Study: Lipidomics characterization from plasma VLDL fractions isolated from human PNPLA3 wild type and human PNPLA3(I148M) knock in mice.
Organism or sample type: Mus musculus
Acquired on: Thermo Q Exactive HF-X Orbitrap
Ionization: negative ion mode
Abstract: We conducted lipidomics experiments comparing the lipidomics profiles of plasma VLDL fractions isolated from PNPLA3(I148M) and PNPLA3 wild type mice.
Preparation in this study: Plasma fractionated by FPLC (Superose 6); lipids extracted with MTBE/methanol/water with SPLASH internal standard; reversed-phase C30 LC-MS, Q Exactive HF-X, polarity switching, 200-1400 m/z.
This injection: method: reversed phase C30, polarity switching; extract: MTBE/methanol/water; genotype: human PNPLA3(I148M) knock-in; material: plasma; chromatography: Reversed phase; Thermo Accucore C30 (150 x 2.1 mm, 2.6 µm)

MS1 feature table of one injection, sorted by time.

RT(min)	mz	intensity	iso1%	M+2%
6.79	371.8764	5.9e4	-	-
6.80	794.9518	6.9e4	-	-
6.80	532.9316	6.4e4	-	-
6.82	224.9526	1.3e5	-	-
6.82	392.8203	5.7e4	-	-
6.83	550.8805	1.9e5	-	-
6.83	248.8293	9.7e4	-	-
6.83	242.1766	7.4e4	-	-
6.83	357.9048	5.8e4	-	-
6.83	602.9172	5.5e4	-	-
6.84	544.8474	5.7e4	-	-
6.86	247.7950	7.2e4	-	-
6.86	460.8926	6.4e4	-	-
6.89	243.0605	5.8e4	-	-
6.89	626.8560	5.5e4	-	-
6.90	688.7874	1.1e5	-	-
6.90	249.9639	9.8e4	-	-
6.90	316.9613	4.7e4	-	-
6.93	576.8826	9.4e4	-	-
6.95	372.1140	9.8e4	-	-
6.95	212.9649	7.6e4	-	-
6.95	737.5820	6.2e4	-	-
6.95	686.7906	4.8e4	-	-
6.96	248.7300	1.4e5	-	-
6.96	514.8944	7.5e4	-	-
6.96	660.8186	4.8e4	-	-
6.98	212.9105	1.9e5	-	-
6.98	249.1167	7.7e4	-	-
6.98	256.9554	6.3e4	-	-
7.02	500.9067	1.2e5	-	-
7.02	548.8829	9.9e4	-	-
7.02	587.9069	9.5e4	-	-
7.02	251.0918	9.2e4	-	-
7.02	505.9042	6.1e4	-	-
7.04	514.9218	1.0e5	-	-
7.05	586.8382	1.2e5	-	-
7.05	503.9076	5.4e4	-	-
7.07	542.8535	9.5e4	-	-
7.08	519.9191	6.5e4	-	-
7.08	253.1448	5.6e4	-	-
7.10	378.9328	5.9e4	-	-
7.11	484.9551	1.6e5	-	-
7.11	250.9809	1.4e5	-	-
7.11	236.9297	1.4e5	-	-
7.11	471.9433	8.2e4	-	-
7.11	325.1845	7.6e4	-	-
7.11	235.9192	5.7e4	-	-
7.11	357.9049	4.7e4	-	-
7.12	210.8838	2.0e5	-	-
7.12	343.1243	6.5e4	-	-
7.14	248.9371	1.6e5	-	-
7.14	472.9360	1.3e5	-	-
7.14	743.5958	1.1e5	-	-
7.14	458.8949	1.1e5	-	-
7.14	250.1603	1.0e5	-	-
7.14	522.9103	8.6e4	-	-
7.14	242.1766	7.5e4	-	-
7.15	556.8713	1.0e5	-	-
7.15	460.8922	8.8e4	-	-
7.15	692.7806	7.8e4	-	-
7.15	715.6144	5.6e4	-	-
7.17	590.8981	1.1e5	-	-
7.17	249.9637	8.3e4	-	-
7.17	372.1139	7.5e4	-	-
7.17	566.8929	7.4e4	-	-
7.17	587.9069	6.8e4	-	-
7.18	634.8810	1.2e5	-	-
7.18	762.6028	1.2e5	-	-
7.18	590.8326	9.1e4	-	-
7.18	532.9318	5.7e4	-	-
7.20	224.9567	1.3e5	-	-
7.20	585.9100	6.1e4	-	-
7.21	658.8202	1.3e5	-	-
7.21	249.2136	1.0e5	-	-
7.21	486.9525	1.0e5	-	-
7.21	494.8530	8.7e4	-	-
7.21	284.9429	6.3e4	-	-
7.23	552.9428	1.5e5	-	-
7.23	456.8981	1.0e5	-	-
7.23	554.9392	9.9e4	-	-
7.24	571.8938	7.9e4	-	-
7.24	245.9890	7.2e4	-	-
7.24	514.8940	6.2e4	-	-
7.26	602.8540	1.2e5	-	-
7.26	243.0604	7.0e4	-	-
7.29	492.8563	9.6e4	-	-
7.29	508.8931	9.1e4	-	-
7.29	247.7949	8.4e4	-	-
7.29	670.8384	8.2e4	-	-
7.29	655.8291	6.3e4	-	-
7.29	619.8705	5.8e4	-	-
7.30	624.8592	1.7e5	-	-
7.30	550.9455	1.4e5	-	-
7.30	748.6211	4.8e4	-	-
7.32	249.1197	8.2e4	-	-
7.33	294.9540	7.5e4	-	-
7.33	249.2192	7.1e4	-	-
7.33	626.8561	6.6e4	-	-
7.33	253.1450	5.9e4	-	-
7.35	575.8880	7.1e4	-	-
7.35	399.9603	7.1e4	-	-
7.35	285.9093	6.3e4	-	-
7.36	735.5829	1.7e5	-	-
7.36	506.8725	1.0e5	-	-
7.36	540.9240	9.9e4	-	-
7.36	244.1141	5.4e4	-	-
7.37	568.8931	2.1e5	-	-
7.37	536.9295	2.1e5	-	-
7.37	573.8912	8.6e4	-	-
7.37	346.8845	7.3e4	-	-
7.37	267.0679	6.8e4	-	-
7.37	231.0482	5.9e4	-	-
7.39	540.8579	1.7e5	-	-
7.39	472.9116	7.5e4	-	-
7.39	589.9037	6.0e4	-	-
7.40	587.9069	7.9e4	-	-
7.42	736.5866	8.1e4	-	-
7.42	249.9637	7.7e4	-	-
7.43	794.6334	8.5e4	-	-
7.43	584.8414	8.0e4	-	-
7.43	532.9318	6.1e4	-	-
7.45	666.8446	8.5e4	-	-
7.45	644.8048	8.1e4	-	-
7.46	248.8295	9.8e4	-	-
7.46	262.9896	9.4e4	-	-
7.46	346.9973	8.8e4	-	-
7.46	376.0680	6.9e4	-	-
7.48	793.6304	1.2e5	-	-
7.51	505.9039	8.7e4	-	-
7.51	347.8761	6.9e4	-	-
7.51	230.0414	6.6e4	-	-
7.52	814.6026	1.9e5	-	-
7.52	245.9890	8.4e4	-	-
7.52	548.9484	7.4e4	-	-
7.52	572.8223	7.3e4	-	-
7.52	619.8700	7.0e4	-	-
7.52	540.8338	6.1e4	-	-
7.52	396.8916	5.6e4	-	-
7.54	632.8832	1.2e5	-	-
7.54	353.9549	6.8e4	-	-
7.54	504.8775	5.1e4	-	-
7.55	208.0726	9.4e4	-	-
7.55	249.1169	8.7e4	-	-
7.55	362.9415	5.5e4	-	-
7.57	616.8706	1.2e5	-	-
7.57	201.0989	7.7e4	-	-
7.57	737.5819	7.0e4	-	-
7.58	756.9455	5.7e4	-	-
7.60	480.9608	7.4e4	-	-
7.60	330.1120	6.0e4	-	-
7.60	471.9428	6.0e4	-	-
7.60	692.7824	5.2e4	-	-
7.61	636.8780	1.1e5	-	-
7.61	244.1140	8.2e4	-	-
7.61	623.8654	7.9e4	-	-
7.61	598.9225	7.2e4	-	-
7.63	522.9104	6.7e4	-	-
7.63	838.9488	6.6e4	-	-
7.64	256.9555	7.2e4	-	-
7.65	224.9564	1.2e5	-	-
7.65	490.8588	8.8e4	-	-
7.65	844.9490	7.8e4	-	-
7.65	212.8818	5.4e4	-	-
7.65	267.0679	4.8e4	-	-
7.68	242.1765	6.6e4	-	-
7.68	378.9326	5.6e4	-	-
7.70	262.0752	6.7e4	-	-
7.70	584.8417	6.6e4	-	-
7.71	253.1447	6.6e4	-	-
7.71	770.9611	6.4e4	-	-
7.71	294.1793	5.4e4	-	-
7.71	362.8763	5.0e4	-	-
7.73	249.9638	1.1e5	-	-
7.73	494.8530	6.8e4	-	-
7.73	376.0679	4.8e4	-	-
7.74	587.9066	7.8e4	-	-
7.76	586.8381	1.0e5	-	-
7.76	486.9526	5.7e4	-	-
7.76	657.8273	4.8e4	-	-
7.77	588.8356	9.9e4	-	-
7.77	353.9546	6.5e4	-	-
7.77	284.9429	6.3e4	-	-
7.79	346.9975	6.1e4	-	-
7.79	346.8846	5.9e4	-	-
7.79	736.5863	5.7e4	-	-
7.79	626.8558	5.2e4	-	-
7.80	212.8817	2.1e5	-	-
7.80	285.9091	1.3e5	-	-
7.80	250.9806	1.1e5	-	-
7.82	312.9195	1.1e5	-	-
7.82	396.8916	4.8e4	-	-
7.82	237.0758	4.6e4	-	-
7.83	212.9105	1.1e5	-	-
7.83	242.1765	8.8e4	-	-
7.86	262.9896	6.7e4	-	-
7.86	522.9109	6.0e4	-	-
7.89	224.9529	1.2e5	-	-
7.89	372.1139	6.4e4	-	-
7.90	256.9555	7.8e4	-	-
7.90	235.9192	7.4e4	-	-
7.92	600.9192	6.1e4	-	-
7.93	249.9640	9.0e4	-	-
7.95	244.1138	9.5e4	-	-
7.95	230.0414	7.4e4	-	-
7.95	844.9501	7.0e4	-	-
7.95	670.8388	6.9e4	-	-
7.95	840.9474	5.7e4	-	-
7.95	231.0488	5.5e4	-	-
7.96	666.8441	8.2e4	-	-
7.96	346.9975	6.3e4	-	-
7.96	237.0756	5.8e4	-	-
7.99	353.9547	7.8e4	-	-
7.99	367.1352	7.1e4	-	-
8.02	548.9486	5.8e4	-	-
8.02	209.1542	5.2e4	-	-
8.04	727.6487	5.1e4	-	-
8.05	210.8838	1.4e5	-	-
8.05	378.9326	8.2e4	-	-
8.05	504.8774	5.3e4	-	-
8.07	250.1603	1.2e5	-	-
8.07	773.6422	5.4e4	-	-
8.08	312.9195	9.2e4	-	-
8.08	219.0983	6.6e4	-	-
8.08	508.8935	6.1e4	-	-
8.10	598.9225	6.0e4	-	-
8.10	399.9599	4.7e4	-	-
8.11	621.8679	8.7e4	-	-
8.11	249.1184	8.3e4	-	-
8.11	256.9554	6.4e4	-	-
8.11	587.9067	5.1e4	-	-
8.13	638.8133	5.9e4	-	-
8.14	359.1082	8.6e4	-	-
8.16	249.2140	1.1e5	-	-
8.16	372.1279	6.0e4	-	-
8.16	756.9452	5.8e4	-	-
8.18	838.9488	7.1e4	-	-
8.18	244.1139	5.8e4	-	-
8.23	224.9562	1.2e5	-	-
8.23	690.7837	5.8e4	-	-
8.23	285.9093	5.5e4	-	-
8.24	590.8974	7.2e4	-	-
8.24	688.7873	6.6e4	-	-
8.24	668.8416	6.3e4	-	-
8.26	584.8405	5.0e4	-	-
8.27	224.9520	1.3e5	-	-
8.27	325.1844	1.0e5	-	-
8.27	500.9065	1.0e5	-	-
8.27	514.8940	7.6e4	-	-
8.27	384.9483	6.9e4	-	-
8.27	237.0757	6.0e4	-	-
8.27	231.0484	5.9e4	-	-
8.29	522.9101	6.9e4	-	-
8.30	634.8809	7.3e4	-	-
8.32	638.8134	6.3e4	-	-
8.32	372.1270	5.7e4	-	-
8.32	460.8920	5.4e4	-	-
8.33	248.8281	1.0e5	-	-
8.35	576.8825	7.6e4	-	-
8.35	632.8826	7.5e4	-	-
8.35	229.1085	5.3e4	-	-
8.35	600.9202	5.1e4	-	-
8.39	250.9807	1.3e5	-	-
8.39	514.9215	8.7e4	-	-
8.39	346.9968	7.0e4	-	-
8.41	540.9239	9.2e4	-	-
8.41	262.9897	9.0e4	-	-
8.41	773.6421	8.1e4	-	-
8.41	534.9318	8.0e4	-	-
8.41	249.9637	7.9e4	-	-
8.41	362.8759	6.6e4	-	-
8.41	299.0979	6.2e4	-	-
8.41	371.8762	4.9e4	-	-
8.45	492.8560	7.2e4	-	-
8.45	668.8442	7.1e4	-	-
8.45	573.8913	6.8e4	-	-
8.45	508.8935	5.1e4	-	-
8.45	480.9609	4.8e4	-	-
8.48	243.0604	7.7e4	-	-
8.48	357.0646	6.1e4	-	-
8.49	251.0917	1.0e5	-	-
8.49	249.1196	8.5e4	-	-
8.49	456.8980	7.7e4	-	-
8.51	249.9638	7.4e4	-	-
8.51	294.9540	6.2e4	-	-
8.51	571.8937	5.5e4	-	-
8.52	590.8975	7.8e4	-	-
8.52	556.8712	6.0e4	-	-
8.54	224.9558	1.3e5	-	-
8.54	838.9485	8.2e4	-	-
8.54	548.9482	7.0e4	-	-
8.55	542.8539	5.7e4	-	-
8.57	245.9890	7.3e4	-	-
8.57	343.1238	6.7e4	-	-
8.57	284.9430	6.2e4	-	-
8.58	585.9099	4.7e4	-	-
8.60	346.9974	8.5e4	-	-
8.61	212.9790	1.1e5	-	-
8.61	248.8304	1.0e5	-	-
8.63	210.8839	1.7e5	-	-
8.63	212.8817	1.1e5	-	-
8.63	215.8683	9.6e4	-	-
8.63	250.9805	8.7e4	-	-
8.63	688.7868	6.7e4	-	-
8.63	256.9554	6.6e4	-	-
8.63	362.8758	6.5e4	-	-
8.64	352.8543	1.9e5	-	-
8.64	236.9299	1.8e5	-	-
8.64	232.9318	1.2e5	-	-
8.66	224.9517	1.3e5	-	-
8.66	249.2139	1.1e5	-	-
8.66	353.9548	8.5e4	-	-
8.66	773.6439	6.3e4	-	-
8.66	504.8774	5.4e4	-	-
8.69	492.8559	7.5e4	-	-
8.70	610.8428	8.5e4	-	-
8.70	304.9143	7.3e4	-	-
8.70	349.8735	6.1e4	-	-
8.72	576.8824	8.6e4	-	-
8.72	301.5253	6.5e4	-	-
8.72	330.1120	5.5e4	-	-
8.73	378.9323	6.6e4	-	-
8.75	267.0680	8.3e4	-	-
8.75	237.0757	5.4e4	-	-
8.76	224.9560	1.0e5	-	-
8.76	590.8981	9.0e4	-	-
8.76	212.9648	8.8e4	-	-
8.78	514.8939	9.6e4	-	-
8.78	299.0980	6.6e4	-	-
8.79	756.9455	6.4e4	-	-
8.80	540.9236	7.9e4	-	-
8.82	208.0726	9.2e4	-	-
8.82	245.9890	8.6e4	-	-
8.82	242.1766	5.9e4	-	-
8.83	552.9426	8.2e4	-	-
8.83	458.8948	7.4e4	-	-
8.85	621.8677	6.1e4	-	-
8.85	632.8822	5.3e4	-	-
8.88	236.9296	7.5e4	-	-
8.88	280.0899	6.4e4	-	-
8.89	325.1845	1.0e5	-	-
8.89	369.8785	8.4e4	-	-
8.89	247.7947	6.6e4	-	-
8.91	838.9488	8.9e4	-	-
8.91	376.0680	8.5e4	-	-
8.94	249.1175	8.4e4	-	-
8.95	534.9314	7.4e4	-	-
8.97	249.2137	9.0e4	-	-
8.97	242.1766	6.7e4	-	-
9.00	346.9973	8.5e4	-	-
9.00	466.9447	7.2e4	-	-
9.00	542.8544	6.2e4	-	-
9.00	369.1031	4.7e4	-	-
9.01	248.7301	1.5e5	-	-
9.01	540.9241	7.0e4	-	-
9.03	424.8887	7.6e4	-	-
9.03	262.9895	7.2e4	-	-
9.03	582.8823	5.8e4	-	-
9.04	245.9890	9.4e4	-	-
9.04	294.9537	8.3e4	-	-
9.04	267.0678	7.2e4	-	-
9.04	362.9417	7.1e4	-	-
9.06	602.8545	6.8e4	-	-
9.09	317.0968	7.3e4	-	-
9.09	301.5272	5.9e4	-	-
9.10	472.9360	6.6e4	-	-
9.12	230.0414	7.1e4	-	-
9.12	586.8373	6.3e4	-	-
9.13	576.8830	7.0e4	-	-
9.13	456.8980	6.6e4	-	-
9.13	249.2198	6.2e4	-	-
9.17	458.8942	6.7e4	-	-
9.17	343.1238	5.8e4	-	-
9.19	236.9299	1.5e5	-	-
9.19	210.8837	1.1e5	-	-
9.19	652.8287	7.8e4	-	-
9.19	658.8200	7.3e4	-	-
9.19	638.8126	6.4e4	-	-
9.20	235.9193	7.7e4	-	-
9.20	209.9262	5.3e4	-	-
9.25	249.0096	1.4e5	-	-
9.25	284.9429	7.5e4	-	-
9.25	540.9238	6.9e4	-	-
9.25	472.9359	5.2e4	-	-
9.26	247.7949	7.2e4	-	-
9.26	330.1119	6.5e4	-	-
9.28	300.0815	4.7e4	-	-
9.29	590.8975	7.1e4	-	-
9.29	492.8561	6.5e4	-	-
9.31	280.0899	7.0e4	-	-
9.31	634.8809	5.6e4	-	-
9.32	248.9363	1.2e5	-	-
9.32	534.9311	5.3e4	-	-
9.32	467.9485	5.1e4	-	-
9.34	249.9639	8.1e4	-	-
9.35	610.8426	8.6e4	-	-
9.38	514.9217	5.4e4	-	-
9.40	325.1844	8.5e4	-	-
9.40	262.9896	7.8e4	-	-
9.41	294.9540	8.1e4	-	-
9.41	353.9548	7.9e4	-	-
